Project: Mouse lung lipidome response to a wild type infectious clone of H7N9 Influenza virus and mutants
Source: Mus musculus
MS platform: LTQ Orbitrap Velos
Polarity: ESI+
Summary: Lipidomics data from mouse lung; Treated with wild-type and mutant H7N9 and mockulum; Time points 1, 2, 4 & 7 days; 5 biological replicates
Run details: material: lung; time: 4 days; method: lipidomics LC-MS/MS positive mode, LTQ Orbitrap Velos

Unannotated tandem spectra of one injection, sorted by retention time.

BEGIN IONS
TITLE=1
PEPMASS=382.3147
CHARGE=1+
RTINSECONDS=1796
103.0833 100
175.0649 46
364.2726 33
337.2443 23
365.2772 12
322.2484 4
319.3058 4
323.3610 4
347.2956 3
151.1017 3
340.8330 3
115.0876 3
270.1974 3
324.2762 2
339.1819 2
256.0478 2
196.0267 2
251.2613 2
321.2853 2
283.3377 2
354.3873 2
374.2706 2
END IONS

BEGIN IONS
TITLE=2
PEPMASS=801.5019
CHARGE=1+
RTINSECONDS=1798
184.0723 100
337.2723 26
801.5000 17
293.2234 7
311.2346 6
185.0751 6
385.2728 6
155.0083 4
617.8306 3
320.3264 3
138.1548 3
409.6860 3
129.1614 3
354.6683 2
END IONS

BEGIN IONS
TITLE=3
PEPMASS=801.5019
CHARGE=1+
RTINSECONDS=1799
783.5577 100
337.3283 32
385.2860 22
184.0245 11
727.5674 10
765.5933 8
703.5514 8
647.5959 7
293.2656 7
573.5393 7
616.5134 6
784.6007 6
525.5776 6
709.5815 6
311.2164 6
661.4585 5
417.3878 5
741.5483 5
759.6189 5
677.6649 5
553.1829 5
627.4326 4
678.6007 4
660.4531 4
497.4434 4
453.3939 4
185.0020 4
624.6996 4
742.6501 4
769.4296 3
473.3099 3
633.5726 3
629.4764 3
683.6849 3
535.3702 3
505.2491 3
END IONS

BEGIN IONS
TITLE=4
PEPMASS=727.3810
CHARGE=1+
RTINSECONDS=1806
669.3702 100
629.5810 49
709.4578 27
654.4637 24
668.7571 10
653.8551 9
607.6710 7
667.4893 7
710.4490 6
682.5365 6
639.2924 5
586.5730 4
541.6008 4
683.3873 3
506.3568 3
528.6889 2
598.4658 2
604.6243 2
691.6816 2
647.7206 2
611.4753 2
507.3641 2
END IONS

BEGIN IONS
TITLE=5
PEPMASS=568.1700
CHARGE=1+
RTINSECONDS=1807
505.4578 100
523.3923 67
239.1866 14
550.4286 13
549.5231 10
551.3948 9
522.7410 8
481.2338 7
508.4223 6
487.2942 6
510.4810 5
494.3859 4
483.3011 4
506.3575 4
359.6727 4
469.4797 4
524.1584 3
519.1790 3
435.5069 3
301.1512 3
395.3135 3
507.3902 3
427.2798 3
378.2534 3
425.8147 2
208.0993 2
185.0186 2
470.4036 2
341.3844 2
451.3190 2
540.4231 2
457.2419 2
END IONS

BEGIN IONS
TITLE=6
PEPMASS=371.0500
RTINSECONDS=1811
328.9948 100
355.0922 74
259.1265 67
195.0068 30
241.1006 23
353.1278 22
128.9884 17
146.9658 14
311.1041 14
295.0581 9
268.8439 7
325.3426 5
111.0453 4
326.2936 3
253.0858 3
354.0627 3
313.0991 3
356.0008 2
161.0432 2
203.0221 2
329.9786 2
END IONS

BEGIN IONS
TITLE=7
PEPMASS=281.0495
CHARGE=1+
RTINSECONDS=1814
263.2183 100
245.2268 23
235.2643 17
221.1989 12
264.1591 9
205.2273 8
207.1804 8
253.2975 7
105.0420 6
137.1704 5
239.2735 5
181.1564 5
223.1019 5
169.1323 4
165.2105 4
139.0878 4
262.2678 4
149.1100 3
97.1361 3
175.1332 3
219.2629 3
151.1478 3
179.1340 3
113.1318 2
264.9485 2
183.1586 2
141.0891 2
193.1658 2
END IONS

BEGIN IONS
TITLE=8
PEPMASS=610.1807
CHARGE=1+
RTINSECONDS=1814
355.0679 100
285.0081 29
221.0829 28
299.0603 18
149.0440 17
281.0497 15
239.0933 12
400.9828 11
415.0346 9
418.9926 7
344.9748 5
167.0542 4
266.9972 4
184.0724 3
225.0414 2
489.0516 2
END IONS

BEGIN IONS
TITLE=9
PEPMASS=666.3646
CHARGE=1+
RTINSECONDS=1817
621.3076 100
509.1827 41
565.2454 12
335.1754 10
453.1208 9
279.1133 9
433.1519 7
271.2045 7
223.0507 4
215.1420 3
END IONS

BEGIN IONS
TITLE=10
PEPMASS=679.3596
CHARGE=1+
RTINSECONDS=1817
661.5344 100
662.8406 46
634.8663 37
367.2218 21
539.3276 19
621.4390 18
565.6587 15
549.3511 15
250.7586 15
606.4813 11
589.2501 11
619.1224 10
616.5289 10
537.3956 9
560.6683 8
663.8376 8
320.3287 8
643.5347 7
543.2813 6
146.0367 6
593.5492 6
660.3903 6
561.5453 5
647.5958 5
598.3026 5
449.4326 5
334.1536 4
END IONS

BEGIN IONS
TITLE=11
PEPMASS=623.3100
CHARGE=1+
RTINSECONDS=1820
623.3142 100
434.1560 46
433.1521 28
435.1584 20
147.1163 10
244.9965 9
378.0937 6
377.0897 6
148.1195 5
321.0276 3
295.1083 3
296.1117 3
239.0456 2
322.0317 2
189.1627 2
223.0504 2
245.9998 2
190.1664 2
566.2482 2
379.0945 2
240.0489 2
280.1179 2
510.1846 1
224.0540 1
279.1134 1
133.1008 1
352.1728 1
567.2529 1
END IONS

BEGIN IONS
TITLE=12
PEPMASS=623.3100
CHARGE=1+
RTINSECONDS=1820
434.1691 100
433.1696 61
435.1406 27
566.2936 23
567.2850 18
510.2358 17
378.1084 11
377.1157 10
511.2310 8
454.1584 8
352.2061 8
509.2468 6
295.1444 5
296.1066 5
321.0315 5
279.0984 5
244.9787 4
223.0172 4
280.1179 4
453.1481 4
351.1906 4
239.0124 4
END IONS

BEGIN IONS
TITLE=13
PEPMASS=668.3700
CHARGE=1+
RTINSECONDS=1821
623.3130 100
511.1887 26
510.1859 16
622.3109 12
567.2501 9
336.1784 5
455.1247 4
566.2471 4
454.1236 4
434.1536 4
280.1170 4
509.1839 3
279.1129 3
272.2067 3
337.1798 3
335.1755 3
271.2033 3
281.1195 2
END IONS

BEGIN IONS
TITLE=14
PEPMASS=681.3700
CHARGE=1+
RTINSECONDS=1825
622.3102 100
621.3986 75
663.4961 30
262.2771 16
496.4041 14
397.3648 10
625.2925 9
662.5523 9
639.2966 8
500.4733 8
519.4103 8
623.4636 8
617.6059 8
664.6019 7
635.6898 7
518.5268 6
637.2822 6
618.5331 5
579.1266 5
491.2993 5
636.3718 5
607.5217 5
561.7034 5
644.4108 5
571.4220 4
540.6251 4
627.7992 4
395.4004 4
566.5024 4
421.3163 4
305.1247 4
341.2845 4
417.2405 3
379.2994 3
565.8875 3
452.1205 3
END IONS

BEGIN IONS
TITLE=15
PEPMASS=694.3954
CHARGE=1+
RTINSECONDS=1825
621.4658 100
676.5978 16
551.5795 14
622.4116 12
675.4868 11
509.3897 9
649.5050 5
635.9604 5
489.2856 5
631.6147 5
677.5234 5
184.1374 5
637.5370 4
633.7964 4
620.5409 3
638.2896 3
466.8936 3
335.1987 2
368.0155 2
577.5977 2
603.4907 2
END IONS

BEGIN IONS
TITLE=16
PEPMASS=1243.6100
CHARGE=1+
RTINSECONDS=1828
622.3832 100
621.3513 61
623.3759 42
1158.7477 12
1159.6111 7
1150.7253 6
890.7319 5
857.1960 5
987.6495 5
981.6530 4
497.2674 3
1207.7524 3
434.2494 3
END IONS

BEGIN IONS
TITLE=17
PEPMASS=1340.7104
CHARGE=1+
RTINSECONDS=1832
720.3986 100
719.3925 82
1304.7927 21
371.0960 18
1030.1389 16
1197.6848 15
1208.1617 14
743.9421 14
1106.0669 11
1130.3407 11
738.4163 8
1298.8894 8
1073.4899 7
1247.0751 7
809.6094 7
721.9130 6
1241.6846 6
615.4435 6
325.1232 4
661.2066 4
815.7465 3
587.6386 2
END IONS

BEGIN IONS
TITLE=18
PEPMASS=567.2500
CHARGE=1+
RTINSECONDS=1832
567.2504 100
511.1889 42
223.0506 35
455.1259 34
224.0540 33
379.0954 31
378.0929 29
216.1456 24
272.2077 21
280.1171 21
273.2112 19
215.1421 18
281.1195 18
159.0795 17
377.0899 17
454.1245 17
510.1846 15
271.2035 13
279.1114 11
225.0552 11
160.0834 11
217.1481 8
337.1832 7
399.0627 5
148.1191 5
175.0140 5
239.0447 4
336.1843 4
304.3770 4
298.1254 3
320.8284 3
184.0716 3
193.0416 3
338.1407 3
360.8249 3
111.9422 3
END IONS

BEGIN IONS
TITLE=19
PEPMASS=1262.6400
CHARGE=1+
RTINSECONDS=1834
951.8463 100
952.8234 48
1129.8717 13
1057.5216 10
689.5278 5
END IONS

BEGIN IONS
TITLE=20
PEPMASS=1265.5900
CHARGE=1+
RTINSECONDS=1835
644.3403 100
645.3266 61
643.3181 57
END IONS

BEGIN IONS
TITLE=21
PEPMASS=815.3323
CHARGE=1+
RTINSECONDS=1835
184.0724 100
195.0352 11
185.0759 6
116.9676 5
337.2711 4
124.9997 4
END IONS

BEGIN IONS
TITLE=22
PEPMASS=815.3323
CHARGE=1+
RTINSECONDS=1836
194.9656 100
631.6982 92
183.9953 59
337.2802 58
798.6042 51
630.5939 34
797.6000 25
195.9335 22
675.5565 17
461.2691 9
771.5647 8
629.5901 8
676.7264 7
636.5411 6
780.5594 6
757.5415 6
772.3911 5
643.5044 5
185.1252 5
644.4646 5
621.5695 5
674.5067 5
756.5913 4
635.4283 4
753.5299 4
657.5688 4
599.5237 4
717.7072 4
755.4580 3
718.6117 3
799.5713 3
505.3172 2
632.6166 2
642.6271 2
END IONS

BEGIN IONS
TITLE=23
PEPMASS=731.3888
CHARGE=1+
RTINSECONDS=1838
183.9535 100
633.6448 68
713.5012 55
481.3983 36
621.3984 21
546.4462 20
714.4060 17
590.6531 13
675.4750 13
672.8657 11
185.0539 11
686.3473 10
645.3705 8
393.3694 8
368.3119 8
646.3461 8
671.4552 8
685.4800 8
367.2181 8
614.6613 7
429.3048 7
709.2682 7
644.2725 7
668.4091 7
695.6106 7
704.3813 7
615.4655 6
313.0847 6
657.3982 6
722.9530 6
643.2480 6
364.2632 6
611.5472 5
673.6597 5
696.5087 5
622.3506 5
END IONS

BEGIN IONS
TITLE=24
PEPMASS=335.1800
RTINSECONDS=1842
279.0783 100
271.1644 44
243.1461 41
223.0009 21
277.1318 11
281.1316 8
213.1337 8
215.1382 7
205.0284 5
305.1296 4
193.0199 3
249.0580 3
271.8913 3
231.1758 2
END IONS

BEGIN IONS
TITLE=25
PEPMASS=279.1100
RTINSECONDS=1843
222.9894 100
215.0587 32
204.9663 23
187.0427 7
261.0922 6
192.9760 5
148.9069 4
159.1092 3
197.0446 3
225.0980 3
221.0927 3
237.0368 2
END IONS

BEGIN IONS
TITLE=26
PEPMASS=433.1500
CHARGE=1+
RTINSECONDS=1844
377.1278 100
321.0157 26
279.1130 19
244.9870 10
215.1174 7
223.0370 6
335.2180 3
END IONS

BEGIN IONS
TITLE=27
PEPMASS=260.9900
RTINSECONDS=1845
243.2313 100
163.1570 53
181.1112 38
203.1059 25
184.1832 24
150.9806 23
187.1354 21
233.0182 21
138.1252 20
243.9193 20
139.1053 18
219.1378 18
159.0894 18
197.2190 17
215.1823 16
225.2744 13
127.9438 12
195.1818 11
94.9524 10
137.1385 10
201.0403 9
244.7877 9
88.0230 7
145.1143 7
124.1570 6
147.0725 6
228.2068 5
219.9237 5
175.2131 4
END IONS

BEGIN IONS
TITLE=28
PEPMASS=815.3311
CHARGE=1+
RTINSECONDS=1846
184.0724 100
195.0350 63
116.9676 24
630.5493 6
185.0761 5
124.9993 3
END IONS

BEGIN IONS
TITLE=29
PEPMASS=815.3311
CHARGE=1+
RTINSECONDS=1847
194.9793 100
630.5996 72
629.6327 34
184.0255 21
797.6454 13
796.6106 12
674.6675 6
771.4976 5
673.7251 4
628.6837 4
634.4706 3
461.2471 3
675.4678 2
643.5491 2
755.6145 2
717.7006 2
716.6621 2
END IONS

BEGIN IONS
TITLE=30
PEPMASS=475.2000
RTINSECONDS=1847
377.0897 100
321.0275 80
419.1364 43
147.0199 33
117.0097 32
433.1544 17
475.1965 11
165.0301 8
347.0807 7
415.1437 7
226.9871 6
175.0140 5
241.0624 5
363.0754 4
287.0402 4
306.9184 4
288.9069 4
471.8294 4
107.0369 3
329.6857 3
END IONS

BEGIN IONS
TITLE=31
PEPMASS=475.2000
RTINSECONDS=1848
433.1859 100
377.0887 61
419.1628 41
415.2389 10
457.3702 8
END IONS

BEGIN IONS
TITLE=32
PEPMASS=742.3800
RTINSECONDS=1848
655.3119 100
599.2499 42
184.0723 36
543.1865 8
684.2324 7
369.1797 4
644.5277 4
660.2833 3
146.9827 2
455.4651 2
300.7087 2
341.2976 2
549.7366 2
696.6427 2
353.2413 2
162.8904 2
686.1978 2
197.8808 2
END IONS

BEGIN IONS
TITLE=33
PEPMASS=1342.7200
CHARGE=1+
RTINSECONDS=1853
722.3881 100
1324.8684 38
721.3938 31
1241.4302 24
1224.7365 19
1179.3595 17
1297.5942 13
746.0619 11
1240.1281 10
720.3422 10
1282.5928 9
551.9558 9
593.6404 9
1052.6763 8
889.6560 8
1323.6758 6
967.4432 6
1283.2650 5
1306.0448 5
1059.3938 3
END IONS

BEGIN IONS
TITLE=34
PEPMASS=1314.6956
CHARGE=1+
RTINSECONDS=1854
1296.7261 100
1229.5565 31
325.2246 24
963.6073 22
1255.6504 21
955.7782 18
1057.6183 18
758.3533 17
608.6053 16
1212.9988 15
1030.6781 15
1270.8468 13
1283.0474 13
1200.2621 13
495.3508 12
596.3953 12
732.7002 10
1074.6925 10
559.4590 9
1248.2917 9
1256.5463 8
1257.4988 7
1102.4620 6
1208.9143 3
END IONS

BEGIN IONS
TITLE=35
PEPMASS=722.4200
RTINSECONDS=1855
623.3257 100
622.2651 37
704.5134 19
705.5011 16
184.0174 8
537.4683 8
641.6526 7
581.5239 7
664.5387 6
598.5139 5
677.4847 5
621.3768 4
659.5902 4
681.0138 3
666.8101 3
624.5801 3
364.3162 3
533.3699 3
359.2128 2
694.0123 2
460.4386 2
589.5303 2
335.3071 2
END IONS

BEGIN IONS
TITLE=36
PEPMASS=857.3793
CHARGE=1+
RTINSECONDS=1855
184.0722 100
770.4714 80
503.1852 24
455.1861 21
465.2332 20
369.1812 19
485.2039 18
486.2014 17
466.2381 16
689.3196 12
185.0751 11
745.3881 9
142.9478 8
473.1987 7
801.4204 7
181.0260 7
261.0932 7
462.0494 7
529.1260 6
607.2126 6
365.3966 6
212.0672 6
116.8813 6
742.7971 5
743.3443 5
474.5024 5
134.9029 5
601.4661 5
END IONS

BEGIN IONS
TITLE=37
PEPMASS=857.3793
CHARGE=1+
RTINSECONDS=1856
770.4974 100
839.5764 40
801.4354 34
503.2588 30
769.5533 29
672.6387 28
521.2704 10
473.3239 7
821.6309 6
807.5709 5
671.2888 5
798.7495 5
813.5936 5
479.2389 5
572.2589 4
455.2519 4
727.5337 4
183.9944 4
307.0877 4
497.3811 4
655.1906 3
771.1884 3
789.7361 3
673.4686 3
553.3194 3
669.4525 3
822.6669 3
643.4186 3
709.6453 3
716.5599 3
408.3618 3
797.5144 3
467.3398 2
840.7656 2
565.5048 2
799.6239 2
END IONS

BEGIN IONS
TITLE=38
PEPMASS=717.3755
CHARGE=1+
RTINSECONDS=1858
619.5688 100
699.5223 53
659.4149 22
700.3868 16
630.4114 10
184.1137 10
658.5629 9
681.4038 9
543.5449 6
629.5410 6
654.5123 6
657.7616 6
553.3167 6
522.5776 6
643.5190 6
610.3986 5
341.2675 5
279.1737 5
430.2881 5
655.4191 5
672.5836 4
397.2732 4
497.1559 4
587.4945 4
631.5143 4
689.3354 4
485.5161 3
406.2840 3
421.4607 3
561.4529 3
311.8638 3
478.0001 3
641.3097 3
431.3319 3
665.4529 3
685.5594 3
END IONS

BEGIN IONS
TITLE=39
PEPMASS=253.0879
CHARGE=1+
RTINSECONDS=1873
235.1186 100
210.9653 63
195.0088 44
197.1115 13
193.0843 12
217.1535 9
207.2369 9
174.9899 7
195.9047 5
236.1110 4
169.0888 3
225.2114 3
151.0657 3
139.0612 3
137.0246 3
161.0597 3
211.8505 2
83.1116 2
192.0400 2
99.1143 2
END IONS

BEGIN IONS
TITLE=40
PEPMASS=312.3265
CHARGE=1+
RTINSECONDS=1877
294.2065 100
267.2442 70
295.2055 43
276.3342 34
284.3197 24
270.2150 21
254.1782 19
192.0775 17
253.1499 16
252.2739 11
236.1803 8
239.2543 7
208.2344 7
266.3204 7
206.2258 7
149.1145 7
164.8708 7
250.0511 6
238.1656 6
198.1046 6
224.1532 5
138.0462 5
268.1280 5
249.2104 5
185.9514 5
219.0889 5
234.2279 4
211.1816 4
277.1431 4
118.8687 4
164.1137 4
204.0655 4
163.0731 4
275.3444 4
137.1590 3
126.0812 3
END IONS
